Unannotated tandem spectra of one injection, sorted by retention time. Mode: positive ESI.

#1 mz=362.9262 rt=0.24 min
ProductMz:
185.042; 203.052; 204.056
intensity:
26; 100; 4

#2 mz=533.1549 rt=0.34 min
ProductMz:
127.041; 145.049; 170.033; 182.033; 191.039; 200.044; 201.049; 209.049; 219.017; 261.030; 272.062; 279.038; 281.070; 291.038; 321.051; 362.098; 399.076; 441.092
intensity:
10; 10; 8; 15; 48; 70; 8; 27; 10; 11; 18; 29; 100; 11; 14; 19; 17; 11

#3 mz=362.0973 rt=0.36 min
ProductMz:
85.030; 97.028; 101.025; 127.040; 145.050; 155.030; 158.998; 177.006; 182.035; 185.040; 189.009; 191.038; 200.047; 201.010; 203.053; 219.018; 261.029; 279.040
intensity:
8; 12; 9; 38; 23; 12; 7; 9; 7; 26; 8; 23; 14; 9; 100; 12; 10; 21

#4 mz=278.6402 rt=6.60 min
ProductMz:
86.098; 104.107; 112.991; 125.000; 130.999; 136.932; 139.028; 149.011; 154.941; 162.949; 172.955; 180.958; 184.074; 190.963; 198.966; 210.966; 216.980; 228.978
intensity:
11; 61; 21; 45; 14; 19; 10; 31; 14; 9; 25; 29; 100; 17; 14; 16; 17; 27

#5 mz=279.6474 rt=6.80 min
ProductMz:
86.098; 98.986; 104.109; 125.000; 131.000; 136.932; 139.032; 154.942; 162.948; 172.954; 180.955; 181.025; 184.074; 190.962; 198.969; 216.979; 240.097; 257.109
intensity:
12; 7; 16; 45; 9; 12; 12; 12; 12; 7; 11; 13; 100; 11; 20; 10; 17; 6

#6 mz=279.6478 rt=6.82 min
ProductMz:
86.098; 98.986; 104.108; 125.000; 131.002; 136.931; 139.032; 154.941; 162.945; 172.952; 180.956; 181.030; 184.074; 190.964; 198.970; 216.979; 228.980; 240.105
intensity:
18; 14; 25; 68; 19; 21; 22; 20; 12; 17; 14; 14; 100; 18; 25; 32; 10; 28

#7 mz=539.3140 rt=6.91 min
ProductMz:
86.098; 104.108; 105.111; 146.982; 184.073; 240.100; 337.207; 337.274; 338.278; 473.198; 483.249; 484.253; 502.264; 502.330; 503.331; 509.779; 510.280; 539.315
intensity:
5; 49; 3; 16; 7; 5; 8; 18; 3; 10; 100; 15; 3; 13; 4; 5; 3; 12

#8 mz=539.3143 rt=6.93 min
ProductMz:
86.096; 104.108; 105.112; 146.982; 184.073; 212.053; 240.101; 337.206; 337.276; 338.277; 473.200; 483.249; 484.252; 502.329; 503.330; 509.778; 510.278; 539.313
intensity:
3; 40; 3; 17; 8; 3; 5; 7; 20; 3; 11; 100; 15; 13; 6; 6; 3; 9

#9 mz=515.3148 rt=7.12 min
ProductMz:
86.098; 104.108; 105.110; 146.982; 184.074; 212.054; 216.976; 313.275; 314.275; 449.195; 459.250; 460.254; 478.264; 478.330; 479.336; 485.781; 486.280; 515.316
intensity:
7; 51; 3; 16; 10; 5; 5; 27; 6; 3; 100; 16; 3; 16; 4; 6; 4; 8

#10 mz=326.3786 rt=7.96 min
ProductMz:
186.222; 326.379
intensity:
22; 100

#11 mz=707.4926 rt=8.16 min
ProductMz:
205.111; 707.494
intensity:
4; 100

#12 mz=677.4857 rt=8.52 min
ProductMz:
675.422; 677.482
intensity:
3; 100

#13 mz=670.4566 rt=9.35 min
ProductMz:
622.039; 667.409; 668.408; 670.458
intensity:
4; 11; 5; 100

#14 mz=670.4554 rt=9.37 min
ProductMz:
667.397; 668.428; 670.455
intensity:
6; 4; 100

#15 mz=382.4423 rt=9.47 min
ProductMz:
214.250; 382.444
intensity:
6; 100

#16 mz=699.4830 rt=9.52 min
ProductMz:
601.522; 699.478
intensity:
6; 100

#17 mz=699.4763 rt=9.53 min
ProductMz:
599.506; 601.519; 699.478
intensity:
3; 4; 100

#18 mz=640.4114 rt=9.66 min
ProductMz:
617.400; 617.905; 640.411
intensity:
5; 6; 100

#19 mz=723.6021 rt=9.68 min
ProductMz:
313.277; 551.504; 552.509; 721.474; 723.607
intensity:
6; 11; 7; 6; 100

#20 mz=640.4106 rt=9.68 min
ProductMz:
617.406; 617.907; 640.409
intensity:
7; 7; 100

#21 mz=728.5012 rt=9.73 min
ProductMz:
553.503; 728.498
intensity:
2; 100

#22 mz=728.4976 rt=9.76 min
ProductMz:
184.071; 599.432; 728.499
intensity:
4; 2; 100

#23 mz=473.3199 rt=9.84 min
ProductMz:
249.067; 250.071; 305.130; 306.134; 361.193; 362.198; 363.205; 417.258; 418.261
intensity:
14; 5; 47; 5; 100; 22; 3; 19; 6

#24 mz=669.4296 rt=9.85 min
ProductMz:
311.301; 575.503; 646.427; 646.928; 667.406; 669.430
intensity:
4; 4; 5; 7; 11; 100

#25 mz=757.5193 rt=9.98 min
ProductMz:
184.074; 185.079; 447.294; 563.378; 575.509; 621.407; 755.468; 757.520
intensity:
87; 4; 2; 2; 3; 2; 7; 100

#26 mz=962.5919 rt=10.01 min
ProductMz:
335.259; 681.349; 682.355; 683.362; 684.370; 799.534; 833.475; 962.592
intensity:
1; 7; 2; 5; 2; 1; 1; 100

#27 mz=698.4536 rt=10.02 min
ProductMz:
87.045; 262.253; 263.260; 280.266; 516.482; 599.505; 603.532; 675.451; 675.952; 696.548; 698.453
intensity:
3; 25; 6; 3; 7; 3; 2; 7; 3; 3; 100

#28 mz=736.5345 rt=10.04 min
ProductMz:
184.074; 185.076; 306.285; 433.233; 734.563; 736.536
intensity:
26; 1; 2; 7; 2; 100

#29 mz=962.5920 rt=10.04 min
ProductMz:
960.153; 962.590
intensity:
11; 100

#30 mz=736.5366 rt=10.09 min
ProductMz:
184.075; 185.078; 306.279; 433.199; 433.236; 551.504; 734.589; 736.537
intensity:
48; 5; 6; 2; 8; 3; 4; 100

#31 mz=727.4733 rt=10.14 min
ProductMz:
87.045; 475.280; 551.509; 552.506; 704.470; 704.971; 705.473; 727.474
intensity:
2; 2; 2; 4; 5; 3; 3; 100

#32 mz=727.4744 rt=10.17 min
ProductMz:
87.046; 285.248; 306.284; 337.275; 551.509; 552.510; 591.379; 704.472; 704.977; 705.475; 707.453; 727.471
intensity:
2; 2; 2; 2; 2; 6; 2; 2; 5; 2; 2; 100

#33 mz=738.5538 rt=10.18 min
ProductMz:
184.074; 260.233; 306.278; 307.276; 308.296; 433.235; 551.504; 597.491; 601.516; 735.450; 738.551
intensity:
1; 1; 2; 1; 1; 2; 1; 2; 1; 1; 100

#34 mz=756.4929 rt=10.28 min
ProductMz:
184.074; 475.293; 733.488; 756.492
intensity:
89; 4; 4; 100

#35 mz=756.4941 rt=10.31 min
ProductMz:
87.046; 184.074; 185.079; 239.236; 261.221; 311.257; 313.273; 314.278; 335.258; 336.265; 337.276; 341.197; 417.247; 475.290; 573.486; 733.489; 733.991; 756.493
intensity:
1; 29; 2; 1; 3; 3; 7; 4; 6; 1; 2; 1; 2; 3; 2; 2; 3; 100

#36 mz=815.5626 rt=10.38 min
ProductMz:
117.090; 157.127; 175.135; 184.074; 185.075; 533.264; 563.387; 621.427; 737.479; 812.620; 813.510; 813.622; 814.037; 815.562
intensity:
1; 1; 1; 11; 1; 1; 1; 2; 1; 1; 8; 1; 1; 100

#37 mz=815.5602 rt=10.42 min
ProductMz:
175.146; 184.074; 185.082; 284.814; 813.527; 815.561
intensity:
3; 21; 5; 2; 4; 100

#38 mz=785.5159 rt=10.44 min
ProductMz:
184.073; 185.078; 475.290; 785.516
intensity:
100; 6; 2; 74

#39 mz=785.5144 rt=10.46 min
ProductMz:
184.074; 185.076; 186.079; 359.209; 649.424; 762.513; 762.999; 763.514; 785.516
intensity:
82; 3; 2; 3; 2; 3; 2; 3; 100

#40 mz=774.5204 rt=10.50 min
ProductMz:
184.074; 195.004; 365.110; 475.290; 533.330; 577.519; 578.527; 591.383; 599.505; 600.514; 603.537; 631.572; 691.989; 771.511; 772.514
intensity:
48; 100; 6; 6; 9; 14; 6; 5; 6; 5; 12; 8; 5; 24; 8

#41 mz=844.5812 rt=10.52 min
ProductMz:
447.292; 505.337; 756.992; 844.583
intensity:
1; 2; 2; 100

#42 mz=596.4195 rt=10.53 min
ProductMz:
595.385; 595.912; 596.420
intensity:
22; 5; 100

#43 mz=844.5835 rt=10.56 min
ProductMz:
117.089; 157.124; 186.126; 215.148; 329.166; 447.298; 505.339; 563.379; 565.395; 621.419; 679.438; 679.500; 737.506; 844.582
intensity:
1; 1; 1; 2; 1; 1; 2; 1; 1; 1; 1; 1; 1; 100

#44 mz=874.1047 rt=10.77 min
ProductMz:
389.253; 505.330; 563.379; 575.509; 601.514; 615.507; 621.430; 679.455; 794.059; 795.531; 872.588; 874.106
intensity:
2; 2; 1; 3; 1; 2; 1; 1; 2; 1; 10; 100

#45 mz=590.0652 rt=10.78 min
ProductMz:
263.239; 313.271; 337.270; 587.548; 588.555; 590.065
intensity:
4; 8; 5; 12; 4; 100

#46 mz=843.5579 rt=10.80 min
ProductMz:
99.083; 157.124; 175.135; 200.125; 417.251; 475.288; 533.335; 649.415; 708.458; 765.493; 820.559; 821.068; 821.551; 823.538; 841.578; 841.631; 843.558
intensity:
1; 2; 1; 1; 2; 3; 1; 2; 1; 1; 2; 1; 2; 2; 1; 1; 100

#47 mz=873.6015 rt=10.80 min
ProductMz:
117.090; 175.138; 331.213; 447.289; 505.342; 563.376; 575.502; 591.497; 615.499; 621.417; 679.463; 795.559; 843.564; 844.579; 873.604
intensity:
2; 2; 1; 1; 2; 2; 1; 1; 1; 2; 2; 1; 1; 1; 100

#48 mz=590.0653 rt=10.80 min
ProductMz:
263.238; 310.317; 337.277; 365.103; 587.543; 588.396; 588.555; 590.064
intensity:
5; 5; 5; 8; 13; 5; 4; 100

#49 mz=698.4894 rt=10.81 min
ProductMz:
697.480; 697.985; 698.488; 698.986
intensity:
5; 6; 100; 61

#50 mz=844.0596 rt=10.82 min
ProductMz:
229.145; 417.244; 475.294; 533.334; 591.374; 649.411; 765.491; 820.557; 821.045; 821.566; 841.575; 844.057
intensity:
1; 2; 3; 2; 1; 1; 1; 1; 2; 2; 2; 100

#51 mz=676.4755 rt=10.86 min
ProductMz:
676.476
intensity:
100

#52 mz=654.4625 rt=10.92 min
ProductMz:
653.399; 654.462
intensity:
4; 100

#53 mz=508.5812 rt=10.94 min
ProductMz:
507.329; 508.334; 508.581
intensity:
11; 5; 100

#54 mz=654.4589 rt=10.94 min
ProductMz:
653.400; 653.451; 654.378; 654.463
intensity:
4; 3; 5; 100

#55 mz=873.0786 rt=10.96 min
ProductMz:
87.046; 88.048; 200.122; 417.250; 475.289; 533.334; 534.335; 575.497; 591.370; 615.498; 649.412; 650.420; 707.448; 765.507; 849.571; 850.075; 871.103; 873.079
intensity:
3; 1; 3; 2; 3; 1; 1; 2; 3; 2; 3; 1; 2; 2; 2; 3; 2; 100

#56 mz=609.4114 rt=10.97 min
ProductMz:
563.554; 609.413
intensity:
3; 100

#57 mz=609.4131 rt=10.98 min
ProductMz:
280.263; 310.308; 351.225; 609.414
intensity:
4; 4; 2; 100

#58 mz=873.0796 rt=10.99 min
ProductMz:
87.045; 99.083; 287.188; 417.247; 475.290; 533.331; 575.503; 591.377; 615.501; 649.412; 707.461; 708.460; 765.504; 823.537; 849.576; 870.105; 870.587; 873.082
intensity:
1; 1; 1; 2; 4; 3; 2; 3; 1; 3; 2; 1; 2; 2; 2; 2; 2; 100

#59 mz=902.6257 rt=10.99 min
ProductMz:
117.089; 206.141; 313.201; 505.332; 563.375; 599.516; 604.544; 621.417; 679.465; 680.463; 737.508; 795.544; 854.600; 900.655; 902.624
intensity:
2; 2; 2; 1; 3; 1; 2; 2; 2; 1; 1; 2; 1; 1; 100

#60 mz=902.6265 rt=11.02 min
ProductMz:
99.081; 157.128; 175.132; 447.292; 505.333; 563.381; 599.506; 621.417; 679.462; 737.506; 853.577; 902.624
intensity:
3; 2; 2; 3; 3; 2; 1; 2; 3; 3; 1; 100

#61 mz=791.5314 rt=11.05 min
ProductMz:
121.101; 337.262; 511.294; 512.297; 535.287; 536.295; 657.507; 705.993; 789.547; 791.530
intensity:
3; 3; 8; 3; 7; 3; 3; 3; 6; 100

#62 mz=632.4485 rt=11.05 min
ProductMz:
115.967; 632.448
intensity:
4; 100

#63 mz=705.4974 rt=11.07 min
ProductMz:
247.204; 705.496
intensity:
3; 100

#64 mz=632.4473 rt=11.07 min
ProductMz:
629.095; 632.448
intensity:
4; 100

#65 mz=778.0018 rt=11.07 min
ProductMz:
95.082; 109.104; 184.076; 277.219; 279.231; 333.141; 335.154; 337.171; 337.290; 345.219; 416.223; 416.734; 417.235; 417.737; 418.234; 573.251
intensity:
59; 54; 63; 56; 79; 73; 100; 52; 61; 53; 70; 54; 88; 91; 72; 83

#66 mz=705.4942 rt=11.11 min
ProductMz:
702.513; 705.496
intensity:
5; 100

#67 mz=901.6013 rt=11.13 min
ProductMz:
87.045; 157.121; 200.121; 417.243; 475.278; 476.288; 591.371; 649.415; 650.412; 707.442; 765.497; 823.558; 824.551; 879.092; 881.577; 899.124; 899.646; 901.599
intensity:
2; 1; 1; 1; 1; 1; 2; 2; 1; 1; 2; 1; 1; 1; 1; 2; 2; 100

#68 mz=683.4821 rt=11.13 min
ProductMz:
513.258; 569.322; 625.394; 683.483
intensity:
8; 8; 5; 100

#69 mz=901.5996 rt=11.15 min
ProductMz:
87.045; 359.209; 417.252; 475.293; 476.294; 533.339; 534.336; 591.362; 592.383; 599.510; 649.410; 707.455; 765.503; 823.532; 881.582; 899.126; 899.632; 901.600
intensity:
2; 1; 2; 4; 1; 2; 1; 2; 1; 1; 2; 2; 1; 1; 1; 2; 2; 100

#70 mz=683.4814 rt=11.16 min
ProductMz:
105.071; 384.333; 386.343; 403.373; 404.372; 513.254; 569.316; 625.382; 667.613; 681.403; 683.482
intensity:
3; 13; 25; 7; 3; 7; 6; 3; 6; 4; 100

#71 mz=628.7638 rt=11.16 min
ProductMz:
457.196; 513.254; 625.303; 625.389; 626.374; 628.761
intensity:
5; 11; 4; 5; 4; 100

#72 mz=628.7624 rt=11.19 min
ProductMz:
115.965; 447.299; 621.416; 625.399; 626.307; 626.407; 628.761
intensity:
3; 3; 2; 4; 2; 3; 100

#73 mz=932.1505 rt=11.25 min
ProductMz:
157.103; 175.135; 186.127; 233.178; 389.251; 621.427; 679.471; 738.508; 929.172; 930.622; 932.146
intensity:
2; 1; 3; 2; 1; 3; 2; 2; 2; 34; 100

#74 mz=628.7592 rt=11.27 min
ProductMz:
117.092; 409.265; 505.336; 530.376; 563.381; 611.792; 612.742; 621.420; 625.399; 625.473; 628.760
intensity:
2; 2; 2; 2; 2; 2; 2; 2; 2; 2; 100

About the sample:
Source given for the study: food metagenome
MS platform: maXis
Run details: method: C18 reverse phase UHPLC, ESI positive, Bruker maXis impact HD; food category: food_source_plant; extract: ethanol-water (19:1); material: Churros; setting: solid material, frozen
Data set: GFOP - Food - Beverage - Data set 1
